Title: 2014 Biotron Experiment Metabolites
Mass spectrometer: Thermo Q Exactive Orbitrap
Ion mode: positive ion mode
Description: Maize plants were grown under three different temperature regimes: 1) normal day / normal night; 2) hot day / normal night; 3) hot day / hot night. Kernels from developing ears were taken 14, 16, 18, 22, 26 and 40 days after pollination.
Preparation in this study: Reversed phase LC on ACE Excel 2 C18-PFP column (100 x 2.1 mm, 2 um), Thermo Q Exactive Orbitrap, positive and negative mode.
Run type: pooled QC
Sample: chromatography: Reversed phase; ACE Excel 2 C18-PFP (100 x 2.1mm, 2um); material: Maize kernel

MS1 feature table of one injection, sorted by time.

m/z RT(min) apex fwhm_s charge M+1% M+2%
181.0287 1.46 9.0e4 4 - - -
186.0343 1.46 7.9e4 4 - - -
162.0344 1.46 7.4e4 7 - - -
181.0020 1.46 6.2e4 5 - - -
123.0038 1.46 6.0e4 7 - - -
183.0245 1.46 5.1e4 4 - - -
98.9761 1.46 4.4e4 5 - - -
150.9691 1.46 1.6e5 5 - - -
169.0088 1.46 1.5e5 7 - - -
144.9809 1.46 1.2e5 6 - - -
186.0076 1.46 1.1e5 6 - - -
134.9968 1.46 9.9e4 5 - - -
101.0352 1.46 8.4e4 186 - - -
138.0553 1.46 6.0e4 4 - - -
158.0128 1.47 1.6e5 7 - - -
178.9638 1.47 1.3e5 6 - - -
146.0195 1.47 9.3e4 6 - - -
175.9851 1.47 7.0e4 7 - - -
270.9242 1.48 5.5e4 7 - - -
137.0597 1.50 4.9e4 4 - - -
108.0448 1.52 4.8e4 7 - - -
81.5212 1.54 2.1e5 6 - - -
105.1028 1.54 4.5e4 311 - - -
112.0511 1.58 9.5e4 126 - - -
139.0503 1.59 4.8e4 4 - - -
137.0598 1.63 4.9e4 8 - - -
138.0553 1.63 5.8e4 9 - - -
108.0446 1.64 4.5e4 2 - - -
129.0526 1.64 1.6e5 17 - - -
108.0449 1.67 4.5e4 5 - - -
81.5213 1.68 1.5e5 12 - - -
138.0552 1.68 5.9e4 3 - - -
139.0504 1.69 4.5e4 13 - - -
137.0597 1.71 4.8e4 5 - - -
138.0552 1.72 4.8e4 2 - - -
114.0303 1.74 9.3e4 8 - - -
138.0552 1.75 5.2e4 2 - - -
154.9934 1.78 1.4e5 17 - - -
137.0598 1.78 4.9e4 7 - - -
81.5212 1.80 1.5e5 5 - - -
138.0552 1.80 5.5e4 3 - - -
114.0302 1.84 9.7e4 4 - - -
158.9644 1.85 7.0e4 9 - - -
153.0549 1.86 4.3e4 32 - - -
100.0334 1.87 1.5e5 66 - - -
138.0553 1.87 5.5e4 9 - - -
139.0503 1.87 4.8e4 3 - - -
81.5212 1.88 1.4e5 3 - - -
137.0598 1.88 4.3e4 3 - - -
126.0552 1.91 1.3e5 20 - - -
153.0637 1.99 4.2e5 9 1 6 -
131.0818 1.99 2.6e5 9 - - -
81.5212 1.99 1.5e5 4 - - -
114.0303 1.99 9.6e4 51 - - -
176.1397 2.01 1.0e5 10 - - -
138.0552 2.01 5.0e4 3 - - -
137.0598 2.02 5.2e4 2 - - -
154.9934 2.06 1.4e5 17 1 15 -
137.0597 2.06 4.8e4 5 - - -
138.0553 2.08 5.4e4 8 - - -
100.0334 2.09 1.1e5 30 - - -
81.5213 2.10 1.4e5 6 - - -
100.0512 2.12 5.0e4 29 - - -
104.5239 2.12 1.4e5 2 - - -
137.0598 2.12 4.5e4 2 - - -
137.0595 2.15 4.3e4 4 - - -
139.0393 2.20 7.8e4 143 - - -
108.5370 2.20 4.8e4 7 - - -
138.0552 2.20 5.5e4 3 - - -
126.0552 2.23 1.1e5 14 - - -
138.0553 2.26 5.2e4 5 - - -
104.5238 2.27 2.7e5 2 - - -
81.5212 2.27 2.2e5 37 - - -
93.0160 2.27 2.1e5 3 - - -
102.5361 2.27 9.1e4 3 - - -
137.0597 2.27 4.3e4 3 - - -
139.0502 2.27 4.6e4 8 - - -
154.9933 2.29 1.5e5 15 - - -
158.9643 2.30 6.4e4 5 - - -
137.0597 2.33 4.7e4 2 - - -
137.0598 2.38 4.3e4 4 - - -
193.9301 2.38 4.3e4 341 - - -
104.5238 2.40 1.6e5 2 - - -
154.9933 2.40 1.4e5 5 - - -
102.5361 2.40 5.2e4 2 - - -
138.0553 2.42 4.8e4 8 - - -
126.0552 2.47 1.1e5 6 - - -
138.0553 2.53 5.3e4 11 - - -
100.0512 2.53 4.4e4 28 - - -
158.9644 2.54 6.8e4 9 - - -
100.0334 2.55 1.0e5 5 - - -
126.0552 2.57 9.9e4 3 - - -
91.0282 2.58 1.7e5 19 - - -
104.5239 2.58 1.4e5 2 - - -
141.1586 2.60 2.2e5 6 - - -
96.1599 2.60 9.3e4 6 - - -
137.0599 2.60 4.7e4 7 - - -
158.9643 2.63 6.1e4 3 - - -
104.5239 2.64 1.3e5 2 - - -
79.5204 2.64 9.2e4 40 - - -
